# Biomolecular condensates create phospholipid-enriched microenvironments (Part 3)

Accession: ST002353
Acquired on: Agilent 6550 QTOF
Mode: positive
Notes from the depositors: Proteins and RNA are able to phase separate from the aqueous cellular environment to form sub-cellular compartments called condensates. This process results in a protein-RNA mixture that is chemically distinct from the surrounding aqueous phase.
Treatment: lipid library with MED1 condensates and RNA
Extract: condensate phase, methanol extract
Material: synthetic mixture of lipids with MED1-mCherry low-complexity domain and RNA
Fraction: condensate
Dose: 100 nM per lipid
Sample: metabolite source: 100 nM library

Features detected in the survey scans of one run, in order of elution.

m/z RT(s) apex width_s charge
338.234 72 2.0e4 10 -
95.085 72 2.0e4 14 -
259.194 72 2.0e4 13 -
215.128 72 1.9e4 14 -
585.430 72 1.9e4 14 -
232.155 72 1.9e4 10 -
165.091 72 1.8e4 11 -
199.097 72 1.7e4 14 -
205.086 72 1.7e4 8 -
211.169 72 1.7e4 9 -
229.179 72 1.7e4 10 -
287.187 72 1.7e4 12 -
383.352 72 1.6e4 13 -
212.165 72 1.5e4 10 -
193.122 72 1.4e4 9 -
329.234 72 1.2e4 5 -
367.356 72 1.2e4 5 -
297.279 73 4.1e4 42 -
257.211 73 2.8e4 23 -
161.096 73 2.4e4 22 -
167.107 73 2.4e4 19 -
512.417 73 2.4e4 10 -
329.271 73 2.3e4 15 -
243.195 73 2.3e4 21 -
265.252 73 2.2e4 14 -
279.269 73 1.8e4 14 -
239.200 73 1.8e4 13 -
273.175 73 1.8e4 14 -
278.211 73 1.7e4 14 -
427.377 73 1.5e4 8 -
598.489 74 2.8e4 8 -
584.473 74 2.5e4 8 -
262.179 74 1.3e4 7 -
570.456 75 2.1e4 9 -
739.376 76 1.3e4 5 -
918.373 77 1.4e4 6 -
683.314 77 1.2e4 6 -
1355.662 77 1.2e4 4 1
1388.683 78 2.3e4 5 1
1371.657 78 1.2e4 4 1
